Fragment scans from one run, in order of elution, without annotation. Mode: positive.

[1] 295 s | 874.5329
59.0643:5 195.0366:11 196.0375:3 253.0881:31 254.0915:8 313.2721:5 597.4824:100 679.3560:7 680.3611:33 689.6382:10 801.4159:10 816.3323:3 857.4860:64

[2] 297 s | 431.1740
116.9682:4 134.9785:1 195.0364:14 237.0826:20 324.9210:1 374.1119:1 399.1151:1 401.1203:1 415.1454:9 416.1533:3 431.1772:100

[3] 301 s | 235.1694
57.0735:7 84.0585:1 98.9738:3 111.0854:1 157.0024:4 157.0184:4 174.9726:1 175.0094:4 179.1047:19 193.0217:9 200.0950:1 216.9424:2 216.9975:2 217.0161:11 217.0311:3 217.0722:2 218.1149:4 235.1695:100

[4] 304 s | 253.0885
59.0632:42 88.9376:4 114.9522:4 116.9682:80 134.9792:6 152.9887:2 195.0353:100 253.0887:11

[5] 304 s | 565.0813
116.9668:4 195.0352:28 268.9445:5 295.0121:2 310.9989:7 329.0050:16 371.0503:100 565.0778:6

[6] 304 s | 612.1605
207.0381:9 223.0568:33 266.9985:11 281.0474:82 297.0754:38 297.0882:11 299.0588:19 299.0683:14 355.0656:100 355.0894:3 371.0948:19 371.1111:9 373.0848:13 595.1268:12 612.1649:36

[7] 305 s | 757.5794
59.0634:3 104.1090:1 184.0735:1 282.2794:7 638.4421:13 697.5107:44 698.4539:1 740.5281:10 757.5783:100

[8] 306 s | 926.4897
281.0545:1 355.0636:1 371.0907:1 429.0789:1 509.1961:1 511.2078:2 596.2205:1 630.4424:3 649.5145:11 649.5588:1 699.2840:2 797.4043:2 839.4506:23 853.4486:1 926.4823:100

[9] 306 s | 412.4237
59.0634:70 72.0816:1 176.0269:2 193.1008:2 217.0190:12 218.0185:12 232.9774:2 311.0111:3 324.3237:16 352.0409:2 354.3773:3 356.2144:2 395.2691:2 395.3954:17 397.3503:2 412.4243:100

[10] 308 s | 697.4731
514.4589:67 534.3570:3 631.4399:2 638.4482:100

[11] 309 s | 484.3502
69.0721:7 175.0178:17 231.0763:23 355.1981:64 411.2657:100 411.2993:7 484.3502:20

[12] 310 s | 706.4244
104.1148:2 184.0679:9 359.0653:3 590.3698:13 592.3637:4 608.4768:5 646.4083:8 646.4352:11 706.4292:100

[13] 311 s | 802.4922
182.1935:5 184.0730:82 550.3178:2 590.4572:6 608.4623:100 619.4520:2 635.4156:9 701.3123:3 705.5607:3 722.5548:26 742.3423:3 784.5656:19 784.5923:20 785.4740:16 799.9774:4

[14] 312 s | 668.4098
159.0809:3 251.0471:5 307.1119:4 363.1703:20 419.2152:3 419.2333:5 627.2881:26 651.3764:100 668.3999:6

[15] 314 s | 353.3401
59.0648:17 69.0718:37 146.8748:23 148.8882:23 195.0374:13 232.9810:100 236.1969:6 250.9906:65 293.0043:71 311.0104:35 353.3350:68

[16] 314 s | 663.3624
59.0642:10 135.0639:4 401.9717:10 663.3636:100

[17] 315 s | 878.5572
184.0733:7 262.2517:9 263.2578:5 500.4814:4 501.4888:12 518.4951:21 519.4966:51 537.5075:7 680.5276:12 681.5478:32 684.5019:4 693.4834:6 699.5506:14 820.5521:10 843.5981:86 860.6028:7 861.6103:100 878.5613:82

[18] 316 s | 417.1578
147.1142:6 229.0022:12 361.1005:30 417.1566:100

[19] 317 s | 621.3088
215.1459:1 223.0473:9 223.0676:1 241.0658:1 244.9996:2 271.2027:7 279.1096:5 335.1814:11 427.0069:6 433.1544:4 453.1161:21 500.9741:2 509.1849:34 565.2462:21 621.3048:100

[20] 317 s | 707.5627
59.0639:1 184.0710:2 185.0723:1 447.1297:1 494.4849:2 500.4736:1 524.4974:11 648.4889:27 648.5369:1 707.5598:100

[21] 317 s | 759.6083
184.0727:25 701.5535:100 759.6067:14

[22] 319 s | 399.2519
59.0632:17 98.9781:9 124.9987:5 199.0697:29 256.9651:18 299.1641:55 318.9921:20 338.9666:100

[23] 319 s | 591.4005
59.0623:10 59.0708:2 195.0360:3 427.0035:7 487.0671:7 533.3477:100 591.3963:56

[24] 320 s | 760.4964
184.0745:21 185.0795:3 371.0487:4 372.0486:4 565.0732:3 566.0852:4 575.4979:42 619.4713:27 701.5528:13 701.5869:5 702.5041:2 702.5574:100 743.5429:3 760.4986:43

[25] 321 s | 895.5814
184.0726:20 701.5543:100 882.5793:4 882.6037:2 895.5815:22

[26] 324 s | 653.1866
59.0643:32 119.0851:10 585.1757:47 653.1877:100

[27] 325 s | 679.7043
59.0632:28 340.3559:100 621.3407:31 677.2088:3 679.7042:3

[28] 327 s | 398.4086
59.0626:100 149.0251:2 150.0260:2 340.3527:46

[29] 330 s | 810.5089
339.2876:6 624.4970:2 625.5124:100 669.4810:13 810.5167:90

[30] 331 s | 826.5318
184.0733:1 311.2580:1 313.2754:1 549.4836:3 567.4946:1 567.5530:1 621.4844:1 623.4985:1 643.4620:14 746.5628:2 746.5897:1 752.5201:3 756.4267:1 767.4092:1 767.4589:16 808.5628:1 823.8379:1 826.5243:100

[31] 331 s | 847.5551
184.0762:9 195.0335:17 203.1443:7 219.1725:21 552.3417:38 574.2501:14 606.2791:9 649.5084:10 662.6095:10 674.5154:14 718.3894:13 760.4439:12 770.4847:16 770.5106:19 789.5530:42 798.5063:7 830.5291:24 847.5596:100

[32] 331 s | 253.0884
59.0631:41 88.9372:3 114.9527:4 116.9683:69 134.9792:5 152.9902:3 195.0364:100 253.0907:9

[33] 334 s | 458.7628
59.0710:3 86.0984:4 157.1000:2 162.9413:4 222.0208:2 367.1926:100 423.3789:4 458.7604:32

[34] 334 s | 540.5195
59.0627:100 89.0598:4 89.0654:13 133.0866:26 177.1147:18 327.2046:77 327.2168:16

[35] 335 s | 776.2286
223.0634:11 266.9982:8 281.0510:25 285.0084:2 297.0814:10 299.0612:6 341.0162:24 355.0686:66 359.0287:5 371.1006:66 389.1098:4 415.0340:4 429.0862:36 445.1178:38 503.1047:24 519.1364:9 741.1901:25 776.2273:100

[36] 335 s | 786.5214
601.5150:100 645.4835:20 786.5171:62

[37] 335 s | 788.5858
184.0734:18 313.2721:5 599.4990:73 601.5140:8 602.5164:9 603.5219:49 647.4891:9 730.5337:100 771.5131:9

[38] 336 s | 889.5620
184.0745:22 185.0742:5 550.3252:3 612.5173:8 704.5601:3 717.4788:15 717.5146:3 831.5394:4 831.5776:7 841.4666:10 878.4564:6 878.5616:100 879.5595:21 879.5810:13 880.5598:5 881.1816:3 881.5750:3 881.5992:4

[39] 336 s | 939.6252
184.0734:6 880.5765:15 881.5713:100 939.6255:21

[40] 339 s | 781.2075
184.0728:100 283.0477:4 343.0162:5 356.0691:6 357.0673:12 358.0662:12 359.0651:7 372.0997:6 373.0976:14 374.0973:12 375.0944:6 431.0857:5 432.0877:6 447.1169:6 448.1148:7 449.1155:5 506.1018:6 746.1873:17

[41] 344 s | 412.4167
59.0633:1 85.1055:1 156.1333:2 212.2368:32 218.0232:2 218.0356:1 227.1976:16 230.2480:11 274.9368:1 324.3238:3 352.0406:2 395.4011:3 412.4128:100

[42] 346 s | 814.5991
184.0733:16 631.4641:3 755.4557:3 756.5488:100 814.6011:14

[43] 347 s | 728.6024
184.0730:14 219.1730:9 264.2658:28 313.2730:2 518.5246:2 530.5254:10 543.4805:3 544.4924:13 545.4985:8 545.5207:2 548.5370:34 566.5528:7 587.5453:4 599.5005:15 599.5270:3 668.4955:4 669.4928:18 710.5863:100

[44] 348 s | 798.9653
184.0734:4 327.2881:12 361.2692:3 483.3561:2 483.3829:2 609.5215:3 613.5139:100 625.5182:9 739.4701:4 740.5635:3 781.5045:2 781.5386:5

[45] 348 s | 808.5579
184.0731:14 185.0763:3 186.0772:1 264.2682:2 530.5259:1 537.3394:1 543.4894:1 548.5355:2 623.5011:8 666.4394:1 667.4920:2 710.5891:10 726.5539:3 728.6023:2 750.5586:2 808.5695:100

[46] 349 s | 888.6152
184.0731:9 611.5361:87 830.5640:100 871.5614:29 888.6045:25

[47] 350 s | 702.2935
184.0735:100 223.0622:12 267.0006:11 341.0181:9 355.0645:5 359.0160:4 371.1084:26 415.0331:4 429.0934:34 445.1116:2 685.5676:10 700.5964:10

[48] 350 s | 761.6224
184.0734:30 703.5693:100 761.6208:12

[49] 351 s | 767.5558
184.0727:12 185.0758:4 186.0785:3 187.0799:1 623.4977:2 624.5014:21 625.5040:1 626.5176:4 667.4819:1 706.5383:1 708.5388:2 709.5421:9 725.5527:2 726.5583:2 727.5491:1 728.5115:1 750.5079:2 767.5557:100

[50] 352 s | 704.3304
86.0980:2 124.9997:4 184.0734:100 185.0762:6

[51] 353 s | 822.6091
184.0732:15 637.5152:6 764.5532:100 822.5989:35

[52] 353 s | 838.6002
184.0728:3 653.5387:4 697.5140:100 780.5469:28

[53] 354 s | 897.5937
184.0726:19 703.5690:100 839.5432:2 897.5988:17

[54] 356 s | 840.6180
184.0732:13 653.5381:4 654.5450:3 655.5477:9 697.5142:7 698.5193:14 699.5225:100 782.5655:88

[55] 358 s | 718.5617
184.0724:44 285.2409:21 311.2563:20 521.4517:42 538.5129:2 539.4634:13 556.5268:3 575.4987:100 577.5091:3 700.5558:4 701.5083:8

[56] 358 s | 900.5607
184.0723:11 706.5336:100 869.3701:4 900.5583:27

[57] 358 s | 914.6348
184.0728:9 729.5656:14 856.5758:100 869.3648:14

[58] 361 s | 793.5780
184.0723:13 185.0763:5 186.0792:3 354.2801:3 369.3512:1 370.3517:1 606.5370:2 606.5567:1 624.5069:4 650.5188:2 651.5129:1 652.5318:7 734.4661:1 734.5513:10 735.5587:38 775.5374:3 791.0242:1 793.5714:100

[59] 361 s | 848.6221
184.0732:11 575.5004:5 651.5326:16 790.5687:100 848.6120:56

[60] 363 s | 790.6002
184.0740:19 369.3517:8 404.3865:3 603.5295:6 604.5352:9 605.5374:39 649.5085:3 732.5479:100

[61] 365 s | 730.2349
124.9982:2 184.0733:100 185.0788:3

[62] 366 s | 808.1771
86.0981:2 125.0003:5 184.0734:100 185.0762:20 804.9704:4

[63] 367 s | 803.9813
125.0030:3 184.0721:100 219.1792:14 586.5636:22 604.5416:23 745.5715:28 778.5936:45 782.5386:6 783.5378:19 785.5657:6

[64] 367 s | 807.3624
86.0981:2 125.0001:5 184.0732:100 185.0761:11 804.9737:3

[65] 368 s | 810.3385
86.0991:3 125.0001:4 184.0731:100 185.0742:34 186.0780:25 603.5218:3 623.4939:3 624.5037:3 625.5129:8 629.5113:3 753.5018:7 796.6047:4 806.5530:8 807.0331:3 807.5667:17 808.5610:17 808.5983:10

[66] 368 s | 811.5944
184.0733:100 185.0748:42 186.0801:49 187.0794:12 207.9969:21 401.2843:5 481.3462:6 577.5128:49 577.5746:6 604.5260:16 625.5004:10 626.5188:74 627.5289:6 628.5202:7 794.5038:15 807.5704:7 808.9638:17

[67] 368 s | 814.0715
341.3036:7 342.3077:6 627.5294:10 628.5341:100 673.5188:9

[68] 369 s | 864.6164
184.0733:11 679.5607:5 723.5297:24 806.5623:100

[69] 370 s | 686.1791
207.0325:4 223.0629:14 225.0424:3 266.9983:10 281.0494:25 285.0097:3 297.0805:11 299.0602:5 341.0155:5 355.0680:100 371.0992:66 373.0818:7 429.0834:13 669.1491:3 686.1800:80

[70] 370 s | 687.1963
223.0641:19 224.0629:12 225.0396:7 266.9971:14 267.9995:8 281.0495:32 282.0515:29 297.0825:16 298.0819:11 299.0616:8 341.0173:7 355.0676:96 356.0693:100 371.0994:59 372.0998:80 373.0775:6 429.0857:15 430.0863:21

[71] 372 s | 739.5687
59.0628:1 264.2650:1 516.5082:1 556.5026:15 598.4814:1 680.4940:28 720.5304:1 722.4786:1 739.5630:100

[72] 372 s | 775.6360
184.0721:40 385.2708:3 386.2717:12 387.2782:10 388.2840:9 389.2662:8 390.2705:3 590.5117:3 590.5306:2 603.5345:12 634.5109:7 699.5905:4 717.5804:100 757.5227:2 758.5566:31 775.6292:14

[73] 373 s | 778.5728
184.0721:25 591.5317:1 592.5397:3 593.5367:9 623.4932:1 637.5154:1 720.5441:19 758.5596:9 776.0682:1 778.5673:100

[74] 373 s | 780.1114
184.0724:57 185.0748:6 597.4780:6 721.4681:6 721.5482:6 758.5613:75 759.5656:100 760.5665:42

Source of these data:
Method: positive ion mode
Run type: pooled QC
Project: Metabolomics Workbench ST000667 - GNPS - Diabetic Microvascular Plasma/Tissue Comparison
